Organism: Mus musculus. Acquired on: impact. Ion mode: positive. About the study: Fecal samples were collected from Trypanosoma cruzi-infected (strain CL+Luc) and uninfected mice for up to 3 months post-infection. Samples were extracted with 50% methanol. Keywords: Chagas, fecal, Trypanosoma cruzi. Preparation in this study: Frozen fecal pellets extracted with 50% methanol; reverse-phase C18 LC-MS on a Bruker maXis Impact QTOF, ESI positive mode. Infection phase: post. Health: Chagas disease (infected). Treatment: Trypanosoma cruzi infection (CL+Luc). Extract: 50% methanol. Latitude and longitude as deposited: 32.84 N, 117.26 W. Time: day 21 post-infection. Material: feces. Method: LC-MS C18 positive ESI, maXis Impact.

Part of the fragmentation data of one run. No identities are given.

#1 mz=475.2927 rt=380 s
strong (>30%): 431.2489 449.2595 475.2893
medium (5-30%): 95.0905 131.0740 147.1230 149.1027 165.0949 201.0997 230.1211 413.2408 432.2542 439.2840 439.7858 447.2428 450.2640 467.2689 473.3278

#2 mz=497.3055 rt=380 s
strong (>30%): 497.3054
medium (5-30%): 131.0745 201.1018 333.2440 367.2213 385.2260 449.2593 461.2951 461.7931 495.3066
weak (<5%): 147.1240 194.1113 313.1870 349.2078 357.2859 367.1786 368.2183 431.2530

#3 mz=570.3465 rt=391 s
strong (>30%): 120.0487 162.0596 355.2660 570.3506
medium (5-30%): 131.0758 163.0636 180.0700 356.2686 534.3391 534.8395
weak (<5%): 121.0511 133.1060 148.0106 201.1030 230.1200 245.1603 337.2580 535.3405

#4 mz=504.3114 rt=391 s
strong (>30%): 468.3017 504.3109
medium (5-30%): 131.0758 201.1020 230.1215 468.8036
weak (<5%): 95.0905 103.0823 109.1072 181.0841 189.0822 259.1448 367.2183 391.2330 449.2632 469.3051 501.3513 502.3536

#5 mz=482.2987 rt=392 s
strong (>30%): 482.2993
medium (5-30%): 131.0743 201.1014 230.1206 446.2871 446.7883 447.2928
weak (<5%): 117.0957 132.0780 135.1221 149.1006 165.0932 181.0833 189.1342 259.1453 351.2569 437.2642 443.2693

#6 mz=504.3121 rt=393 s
strong (>30%): 504.3112
medium (5-30%): 131.0752 201.1009 230.1207 468.3011 468.8044 469.3071
weak (<5%): 103.0808 125.0662 181.0849 189.1172 194.1116 223.1343 385.2238 469.8066 501.2928 501.3580 502.3657

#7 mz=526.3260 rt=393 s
strong (>30%): 526.3244
medium (5-30%): 131.0752 201.0999 490.3148 490.8158 491.3188
weak (<5%): 103.0799 117.0980 165.0950 181.0849 194.1087 223.1290 230.1213 255.1423 255.1653 288.1683 327.1819 461.2987

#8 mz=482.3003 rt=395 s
strong (>30%): 482.2989
medium (5-30%): 131.0765 446.2879 446.7905
weak (<5%): 95.0900 137.1363 147.1206 149.0996 151.0817 175.1541 184.0760 201.1013 230.1208 333.2410 359.1931 419.2289 447.2960 477.2762

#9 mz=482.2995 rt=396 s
strong (>30%): 482.2990
medium (5-30%): 446.2879 446.7851
weak (<5%): 131.0744 150.1073 165.0959 166.0989 175.1138 184.0776 230.1186 303.1486 308.3009 361.1880 397.2723 463.2907 479.2725

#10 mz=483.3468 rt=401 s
strong (>30%): 483.3472
medium (5-30%): 481.3274
weak (<5%): 107.0894 135.1210 446.2585 446.2890 464.2895

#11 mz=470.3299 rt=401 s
strong (>30%): 427.2846
medium (5-30%): 85.0344 426.2072 428.2887 470.3291
weak (<5%): 81.0772 93.0757 105.0743 109.1074 119.0927 133.1070 143.0917 144.1084 427.2280 429.2912 467.2701 467.3148 467.7795

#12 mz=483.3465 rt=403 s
strong (>30%): 483.3465
medium (5-30%): 481.2939 481.3269
weak (<5%): 81.0770 126.0271 133.1064 163.1520 211.1539 427.2871 480.2672

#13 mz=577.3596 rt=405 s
strong (>30%): 577.3589
medium (5-30%): 131.0753 541.3469 541.8511
weak (<5%): 103.0813 117.0956 132.0802 133.0912 175.1398 194.1104 201.1023 230.1206 259.1434 288.1608 541.2706 542.3534 542.8537 575.3624

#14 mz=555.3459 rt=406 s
strong (>30%): 555.3459
medium (5-30%): 131.0750 519.3334 519.8376 520.3387
weak (<5%): 103.0786 117.0956 133.0913 162.0635 194.1088 201.1002 230.1242 259.1429 288.1599 327.1821 520.2875 520.8382 553.3064

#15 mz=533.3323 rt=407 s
strong (>30%): 533.3318
medium (5-30%): 131.0745 497.3217 497.8241
weak (<5%): 103.0807 117.0961 132.0773 175.1379 181.0819 201.1005 230.1211 252.1543 259.1394 277.2165 498.3249 504.3267 507.2621 531.3308

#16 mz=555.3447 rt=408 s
strong (>30%): 555.3456
medium (5-30%): 131.0762 519.3343 519.8347 520.3343
weak (<5%): 86.1057 103.0791 117.0964 161.1385 175.1350 180.0760 181.0840 201.0987 230.1176 259.1421 285.1244 490.3169 552.3580

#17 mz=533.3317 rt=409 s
strong (>30%): 533.3323
medium (5-30%): 497.3260 497.8217
weak (<5%): 87.0503 117.0983 131.0741 175.1368 201.1033 223.1386 230.1208 242.2843 347.1773 355.2116 498.3236 504.3401 530.3547 531.3528

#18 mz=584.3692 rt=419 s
strong (>30%): 584.3678
medium (5-30%): 131.0757 548.3573 548.8590 549.3593
weak (<5%): 103.0796 117.0969 148.0100 175.1376 189.1189 201.1022 230.1207 259.1383 288.1636 429.2838 519.3373 548.7741 549.8600

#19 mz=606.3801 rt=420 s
strong (>30%): 606.3809
medium (5-30%): 131.0759 570.3724 570.8723
weak (<5%): 103.0795 177.1167 189.1144 193.1153 201.1019 230.1211 317.1828 327.1823 355.2215 403.2299 571.3774 571.8783 595.3616 603.4036

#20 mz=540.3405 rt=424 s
strong (>30%): 540.3400
medium (5-30%): 504.3329
weak (<5%): 99.0872 103.0428 115.0836 117.0969 131.0739 132.0824 233.1761 303.1428 361.1855 419.2219 497.3616 504.8325 505.3414 511.3388 511.8422 535.3079

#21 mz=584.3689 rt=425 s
strong (>30%): 584.3663
medium (5-30%): 548.3603
weak (<5%): 103.0442 117.0954 131.0764 175.1364 230.1211 299.1448 333.1581 371.2136 391.1964 505.3325 507.2754 548.8572 555.3659 555.8664 556.3659 565.3242

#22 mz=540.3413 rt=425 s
strong (>30%): 540.3411
weak (<5%): 103.0451 117.0958 131.0771 132.1081 175.1373 201.1045 242.2852 361.1857 419.2263 477.2671 497.3685 504.3309 504.8368 505.3326 511.3381 512.3398 538.3330

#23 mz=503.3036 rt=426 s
strong (>30%): 451.2768 503.3027
medium (5-30%): 131.0772 415.2554 433.2630 434.2723 452.2777 467.2928 467.7960 468.2968 500.3800 501.3498
weak (<5%): 103.0469 397.2440 416.2602 469.2921 474.3047

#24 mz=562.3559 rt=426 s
strong (>30%): 562.3532
medium (5-30%): 526.3456
weak (<5%): 103.0462 117.0958 121.1069 131.0758 159.1445 175.1368 255.1574 347.1786 526.8365 533.3501 559.3163 560.3723

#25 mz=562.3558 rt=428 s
strong (>30%): 562.3537
medium (5-30%): 131.0770 526.3417 533.3570 559.3322 560.3334
weak (<5%): 117.0971 281.2535 509.3182 513.3228 526.8431 531.3297 532.3394

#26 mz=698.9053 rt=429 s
strong (>30%): 695.8970 696.3961 698.9041
medium (5-30%): 366.1212 424.1624 482.2030 687.9113 688.4138 688.9171 696.8999 697.4001
weak (<5%): 131.0758 175.1349 210.0438 483.2082 540.2453 574.8972 665.4313

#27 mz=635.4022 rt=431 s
strong (>30%): 635.3997
medium (5-30%): 131.0752 599.3901 599.8889 600.3907
weak (<5%): 81.0382 103.0815 117.0977 189.1175 201.1041 230.1220 259.1429 363.2056 385.2173 403.2317 421.2422 600.8958 632.3814

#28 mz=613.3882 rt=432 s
strong (>30%): 613.3885
medium (5-30%): 131.0749 577.3776 577.8798 578.3804
weak (<5%): 103.0810 117.0947 132.0788 133.0921 175.1388 189.1175 201.1026 230.1221 259.1440 385.2184 487.3221 610.3538 611.3517

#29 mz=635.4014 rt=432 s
strong (>30%): 339.2235 357.2339 375.2440 635.4016
medium (5-30%): 131.0748 321.2112 353.2034 358.2352 599.3929 599.8902 600.3931
weak (<5%): 103.0812 117.0963 230.1206 327.1780 340.2256 355.2170 376.2488

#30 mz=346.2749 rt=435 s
strong (>30%): 346.2748
weak (<5%): 131.0928

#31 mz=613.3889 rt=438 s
strong (>30%): 613.3878
weak (<5%): 87.0491 117.0984 131.0758 175.1381 233.1781 291.2280 333.1540 389.2645 391.1953 449.2407 507.2799 577.3740 577.8371 577.8797 584.3838 584.8879 585.3790

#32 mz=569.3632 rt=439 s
strong (>30%): 569.3611
weak (<5%): 115.0787 117.0967 131.0766 142.9437 157.1095 165.0978 175.1384 303.1465 331.2164 361.1895 419.2286 477.2686 533.3522 535.3162 540.3588 540.8550 567.8571

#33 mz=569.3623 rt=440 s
strong (>30%): 569.3599
weak (<5%): 103.0447 117.0954 131.0758 142.9445 157.1259 165.0954 175.1385 361.1884 371.2421 419.2237 477.2717 533.3522 533.8624 535.3129 540.3597 540.8463

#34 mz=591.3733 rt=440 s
strong (>30%): 591.3739
weak (<5%): 103.0451 117.0965 131.0718 148.0062 157.1292 175.1387 331.2122 339.2198 347.1703 371.2480 405.2078 463.2547 555.3607 555.8257 555.8574 562.3678 563.3776

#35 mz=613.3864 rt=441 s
strong (>30%): 613.3858
weak (<5%): 87.0500 117.0962 175.1332 333.1463 357.2373 563.3747 565.3186 577.3588 577.8737 584.3814 584.8823

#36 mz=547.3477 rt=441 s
strong (>30%): 547.3478
weak (<5%): 131.0750 157.1286 175.1328 184.0783 317.1669 375.2034 433.2395 505.3188 511.3301 511.8428 518.8416 523.3477 545.3616

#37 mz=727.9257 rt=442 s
strong (>30%): 716.9319 717.4345 724.9177 727.9233
medium (5-30%): 366.1212 424.1641 482.2042 717.9341 718.4365 725.4186 725.9173 726.4208
weak (<5%): 131.0758 308.0802 540.2507 574.3948 603.4120 603.9144

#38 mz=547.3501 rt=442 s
strong (>30%): 547.3486
weak (<5%): 103.0449 175.1379 184.0758 345.2449 375.2043 461.2635 487.2855 491.2816 511.3374 511.8302 519.3459 523.3270 545.3550

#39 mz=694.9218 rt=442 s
strong (>30%): 175.1364 380.1360 438.1774 612.4143 694.9205
medium (5-30%): 117.0972 131.0757 157.1074 210.0468 439.1819 447.2946 496.2171 545.3752 574.3900 612.9160 657.4116 691.8950 693.3492

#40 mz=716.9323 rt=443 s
strong (>30%): 210.0467 366.1217 424.1604 482.2056 716.9316
medium (5-30%): 117.0964 131.0745 175.1372 306.2820 308.0808 540.2435 545.3567 574.3964 598.2897 679.4322 713.4180 713.9109 714.3979

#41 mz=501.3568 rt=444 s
strong (>30%): 501.3574
medium (5-30%): 499.3782
weak (<5%): 467.3137 467.8141 498.3669 499.2829 499.3220

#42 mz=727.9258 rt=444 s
strong (>30%): 716.9338 724.9178 727.9250
medium (5-30%): 117.0960 366.1222 424.1622 482.2068 540.2476 717.4349 717.9371 725.4191 725.9174 726.4185
weak (<5%): 175.1370 210.0484 308.0813 574.3937 718.4354

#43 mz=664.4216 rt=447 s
strong (>30%): 664.4197
weak (<5%): 103.0455 117.0946 131.0749 175.1382 233.1813 255.1632 343.2279 365.2029 377.1813 493.2664 628.4084 628.9175 629.4186 635.4122 635.9203 661.4564 662.4525

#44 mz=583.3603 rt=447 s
strong (>30%): 583.3567
medium (5-30%): 131.0744 279.2362 547.3503 547.8490 548.3513
weak (<5%): 95.0894 117.0951 135.1234 175.1366 209.1411 253.2232 261.2291 297.2474 317.1596 375.2030 548.8619 554.3575

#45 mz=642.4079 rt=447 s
strong (>30%): 642.4078
medium (5-30%): 131.0753
weak (<5%): 87.0474 117.0965 133.0914 165.0945 175.1378 233.1803 321.2435 343.2247 346.2731 389.2528 469.3644 606.3968 606.9033 613.4026 613.9066 639.3784

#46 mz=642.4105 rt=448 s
strong (>30%): 642.4088
weak (<5%): 99.0854 108.0903 117.0952 131.0757 175.1390 233.1770 333.1539 339.2229 343.2193 389.2555 391.1971 449.2361 469.3677 507.2777 606.4022 606.9045 613.4036

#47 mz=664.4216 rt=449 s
strong (>30%): 664.4203
medium (5-30%): 117.0961
weak (<5%): 103.0457 131.0740 175.1386 215.1503 233.1780 313.2029 319.1377 447.2963 493.2676 551.3063 609.3502 628.3848 635.4231 635.9213 661.4332 662.4659

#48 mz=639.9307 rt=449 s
strong (>30%): 103.0458 117.0967 131.0752 175.1369 233.1803 331.2133 507.2780 565.3198 606.4049 613.4066 613.9084 636.4233 636.9250 638.3604
medium (5-30%): 157.1299 333.1628 449.2388 614.4064

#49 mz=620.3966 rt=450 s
strong (>30%): 620.3954
weak (<5%): 87.0492 99.0843 103.0445 108.0917 117.0951 175.1381 186.1281 233.1790 321.2449 347.1693 405.2104 463.2492 579.3388 584.3810 584.8931 591.3944 592.4025

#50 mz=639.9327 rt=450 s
strong (>30%): 117.0962 157.1077 175.1383 233.1811 313.2024 333.1544 449.2361 606.3906 613.4064 613.9058 636.4209 638.3865
medium (5-30%): 99.0858 131.0740 391.1979 565.3105 623.3597 636.9191

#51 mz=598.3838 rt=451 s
strong (>30%): 598.3826
weak (<5%): 103.0441 117.0967 131.0751 157.1255 175.1393 233.1756 303.1441 313.2024 331.2126 419.2281 429.2813 462.2628 562.3759 562.8817 569.3774 569.8768 593.3541

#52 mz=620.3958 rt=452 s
strong (>30%): 620.3945
weak (<5%): 87.0471 99.0847 103.0452 117.0959 131.0742 165.0950 175.1383 233.1760 313.2043 321.2442 347.1696 389.2543 405.2036 540.0016 591.3961 591.8920 592.3910

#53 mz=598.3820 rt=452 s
strong (>30%): 598.3815
weak (<5%): 99.0870 103.0451 117.0963 118.0994 157.1261 175.1382 233.1763 313.2027 361.1861 389.2523 419.2289 457.3362 477.2673 535.3080 562.8709 569.3787 569.8855

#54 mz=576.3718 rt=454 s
strong (>30%): 576.3699
weak (<5%): 81.0760 87.0494 99.0879 103.0429 117.0960 131.0773 157.1097 175.1371 375.2060 433.2493 491.2930 540.3525 540.8669 547.3641 547.8762 548.3831 549.3239

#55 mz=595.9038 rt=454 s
strong (>30%): 117.0964 175.1381 255.1671 343.1740 344.1780 361.1882 477.2745 487.3220 535.3120 569.3790 569.8745 592.3896 592.9067 593.3521 594.3545
medium (5-30%): 233.1803 303.1490 371.2505

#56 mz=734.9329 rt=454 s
strong (>30%): 723.9406 724.4413 731.9251 734.9328
medium (5-30%): 117.0966 131.0761 210.0486 380.1362 438.1789 496.2202 554.2658 603.4095 724.9449 725.4354 732.4257 732.9243 733.4297
weak (<5%): 175.1387

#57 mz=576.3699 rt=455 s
strong (>30%): 576.3695
weak (<5%): 103.0422 117.0969 175.1379 375.2043 433.2448 434.2538 482.3722 491.2867 540.3553 547.3669 573.3640

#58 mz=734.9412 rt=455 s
strong (>30%): 723.9412 734.9313
medium (5-30%): 117.0958 175.1376 210.0463 380.1364 438.1778 496.2252 724.4399 724.9451 725.4413 731.9203 732.4228 732.9283 733.4258
weak (<5%): 131.0749 554.2570 574.3828

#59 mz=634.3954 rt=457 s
strong (>30%): 634.3931
medium (5-30%): 103.0808 131.0755 598.3849 598.8879 599.3829
weak (<5%): 103.0420 117.0961 175.1385 189.1173 327.1767 403.2230 569.3759 569.8769 599.8834 631.3920 631.8892 632.4056

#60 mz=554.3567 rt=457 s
strong (>30%): 554.3560
weak (<5%): 87.0477 117.0992 131.0770 389.2178 505.3097 518.3517 525.3514 525.8610
